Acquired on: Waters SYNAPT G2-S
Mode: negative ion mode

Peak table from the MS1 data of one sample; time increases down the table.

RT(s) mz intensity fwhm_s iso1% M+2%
981 345.129 3.6e2 189 - -
981 181.008 3.5e2 26 - -
981 281.139 3.3e2 20 - -
981 168.038 3.2e2 55 - -
981 847.606 3.0e2 84 - -
981 411.334 2.6e2 29 - -
981 265.180 2.5e2 17 - -
981 737.547 2.3e2 23 - -
984 134.875 3.5e2 177 - -
984 313.171 3.4e2 44 - -
984 322.208 2.5e2 32 - -
988 387.103 3.3e2 44 - -
988 171.057 3.1e2 55 - -
988 475.154 3.1e2 58 - -
991 287.185 3.6e2 162 - -
991 165.029 3.5e2 136 - -
991 571.317 3.4e2 32 - -
991 981.597 3.2e2 32 - -
991 517.166 3.2e2 215 - -
991 411.307 3.0e2 17 - -
991 329.190 2.5e2 47 - -
994 237.912 3.7e2 180 - -
994 187.049 3.7e2 87 - -
994 154.914 3.6e2 26 - -
994 684.382 3.4e2 84 - -
994 655.381 3.0e2 21 - -
994 281.103 2.9e2 32 - -
994 185.918 2.7e2 35 - -
998 405.254 3.6e2 239 - -
998 497.310 3.5e2 58 - -
998 432.849 3.3e2 20 - -
998 247.173 3.1e2 61 - -
998 847.606 3.0e2 84 - -
998 728.590 3.0e2 12 - -
998 341.262 2.9e2 157 - -
998 594.807 2.8e2 29 - -
998 498.284 2.7e2 35 - -
998 185.089 2.7e2 23 - -
1001 278.145 3.3e2 46 - -
1001 223.124 3.2e2 44 - -
1001 187.141 2.9e2 55 - -
1001 465.152 2.9e2 63 - -
1001 477.136 2.8e2 40 - -
1001 255.126 2.7e2 26 - -
1001 323.147 2.6e2 15 - -
1004 237.081 3.5e2 32 - -
1004 867.567 3.4e2 52 - -
1004 533.356 3.3e2 157 - -
1004 724.596 3.3e2 32 - -
1004 286.142 3.0e2 23 - -
1004 445.129 2.9e2 70 - -
1007 275.166 3.5e2 67 - -
1007 195.033 3.5e2 165 - -
1007 570.311 3.4e2 113 - -
1007 738.609 2.8e2 21 - -
1007 224.133 2.8e2 41 - -
1007 526.826 2.7e2 99 - -
1010 940.759 3.7e2 23 - -
1010 364.868 3.6e2 168 - -
1010 351.176 3.5e2 41 - -
1010 181.010 3.3e2 23 - -
1010 610.523 3.3e2 40 - -
1010 214.150 3.0e2 35 - -
1010 238.075 3.0e2 46 - -
1010 317.208 2.8e2 37 - -
1010 468.876 2.8e2 64 - -
1010 731.391 2.6e2 29 - -
1010 235.175 2.4e2 20 - -
1013 244.988 3.6e2 98 - -
1013 967.786 3.5e2 37 - -
1013 527.284 3.5e2 163 - -
1013 909.606 3.4e2 79 - -
1013 98.950 3.2e2 29 - -
1013 383.132 3.0e2 52 - -
1013 429.270 2.7e2 20 - -
1017 215.042 3.4e2 84 - -
1017 443.283 3.4e2 154 - -
1017 263.131 3.3e2 189 - -
1017 172.949 3.3e2 44 - -
1017 208.992 2.9e2 93 - -
1017 341.134 2.3e2 17 - -
1020 327.249 3.7e2 219 - -
1023 201.119 3.7e2 216 - -
1023 287.221 3.2e2 148 - -
1026 299.198 3.3e2 52 - -
1026 910.610 3.0e2 32 - -
1026 225.153 3.0e2 148 - -
1026 508.121 3.0e2 35 - -
1026 339.171 2.9e2 43 - -
1029 241.111 3.1e2 21 - -
1029 166.041 3.0e2 29 - -
1029 768.650 3.0e2 44 - -
1029 180.084 3.0e2 26 - -
1029 536.856 2.5e2 50 - -
1033 271.191 2.9e2 23 - -
1033 571.313 2.9e2 49 - -
1036 243.163 3.3e2 32 - -
1036 517.364 2.8e2 26 - -
1036 738.608 2.5e2 58 - -
1039 115.000 2.6e2 29 - -
